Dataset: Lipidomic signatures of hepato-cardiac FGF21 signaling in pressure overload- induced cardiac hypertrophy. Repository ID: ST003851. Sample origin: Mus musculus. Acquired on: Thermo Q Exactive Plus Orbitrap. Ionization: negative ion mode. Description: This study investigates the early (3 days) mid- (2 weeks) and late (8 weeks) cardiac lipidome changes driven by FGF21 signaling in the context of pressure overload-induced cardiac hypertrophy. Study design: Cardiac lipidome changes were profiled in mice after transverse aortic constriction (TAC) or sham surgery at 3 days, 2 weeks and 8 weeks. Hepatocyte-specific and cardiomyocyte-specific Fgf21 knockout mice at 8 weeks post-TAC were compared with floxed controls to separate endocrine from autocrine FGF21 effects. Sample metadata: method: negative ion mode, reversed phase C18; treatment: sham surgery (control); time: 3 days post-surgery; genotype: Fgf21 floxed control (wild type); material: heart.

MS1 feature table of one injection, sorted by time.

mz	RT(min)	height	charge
840.5764	7.72	1.5e5	1
423.0084	7.72	9.6e4	-
483.0455	7.72	8.3e4	-
431.0329	7.72	7.5e4	-
347.0140	7.72	6.4e4	-
517.0312	7.72	6.3e4	-
437.0233	7.73	1.0e5	-
595.0224	7.73	6.9e4	-
557.0621	7.73	6.4e4	-
782.5349	7.74	1.1e5	-
162.9976	7.74	9.9e4	-
385.0310	7.74	6.9e4	-
212.9101	7.76	1.7e5	-
313.0122	7.76	6.8e4	-
511.0213	7.76	6.5e4	-
607.0411	7.76	6.2e4	-
787.5981	7.77	2.2e5	1
673.0322	7.77	7.2e4	-
617.0255	7.77	6.7e4	-
585.0189	7.77	6.5e4	-
911.5666	7.78	1.0e5	-
513.0187	7.78	6.8e4	-
783.5385	7.78	6.4e4	-
863.4369	7.79	1.2e5	-
736.5520	7.79	1.1e5	-
317.0064	7.79	6.8e4	-
443.0162	7.79	6.3e4	-
623.0168	7.80	6.4e4	-
421.0120	7.82	1.1e5	-
890.4649	7.82	9.7e4	1
445.0318	7.82	9.1e4	-
267.0098	7.82	8.0e4	-
856.5973	7.82	7.4e4	-
581.0248	7.82	6.5e4	-
201.8580	7.83	1.7e5	-
527.0347	7.83	8.3e4	-
635.0539	7.83	6.7e4	-
215.0091	7.85	2.5e5	-
361.0130	7.85	8.7e4	-
157.8996	7.85	8.6e4	-
537.0180	7.85	8.3e4	-
187.0965	7.85	7.6e4	-
573.0567	7.85	7.2e4	-
619.0221	7.85	7.1e4	-
568.4949	7.86	1.4e5	1
815.5045	7.86	1.2e5	-
876.4694	7.86	8.3e4	-
559.0215	7.86	7.7e4	-
285.0005	7.86	6.9e4	-
194.9233	7.87	9.8e4	-
747.1874	7.87	9.7e4	-
507.0282	7.87	9.6e4	-
399.0100	7.87	8.0e4	-
739.0435	7.87	7.3e4	-
741.0401	7.87	6.2e4	-
813.5750	7.88	8.1e4	-
760.5292	7.88	8.1e4	-
305.0037	7.88	7.6e4	-
705.0578	7.88	7.6e4	-
836.5473	7.88	7.5e4	-
683.0360	7.88	7.5e4	-
563.0160	7.88	7.4e4	-
391.0235	7.88	6.6e4	-
669.0399	7.89	7.2e4	-
535.0221	7.89	7.1e4	-
703.0414	7.89	6.7e4	-
603.0290	7.89	6.5e4	-
892.4050	7.90	1.7e5	1
889.4050	7.90	1.5e5	1
745.8484	7.90	1.0e5	-
865.4127	7.90	1.0e5	1
799.5487	7.90	8.7e4	-
533.0253	7.90	7.5e4	-
623.0345	7.90	7.5e4	-
695.0535	7.90	6.6e4	-
657.0386	7.90	6.4e4	-
597.0552	7.90	6.3e4	-
814.5010	7.92	2.4e5	-
791.5642	7.92	2.1e5	-
886.4053	7.92	1.1e5	-
577.0316	7.92	9.2e4	-
367.0041	7.92	7.8e4	-
235.0029	7.92	7.6e4	-
861.5849	7.92	7.6e4	-
541.0500	7.92	6.7e4	-
820.5501	7.92	6.7e4	-
358.9956	7.92	6.6e4	-
212.9972	7.93	8.7e4	-
413.0255	7.93	8.4e4	-
671.0355	7.94	7.0e4	-
465.0179	7.95	1.1e5	-
545.0255	7.95	1.1e5	-
901.5728	7.95	8.5e4	-
600.5214	7.95	6.9e4	-
481.0130	7.95	6.8e4	-
515.0149	7.96	7.8e4	-
301.0118	7.96	7.4e4	-
897.4474	7.98	1.6e5	-
403.0214	7.98	7.2e4	-
427.0212	7.98	7.0e4	-
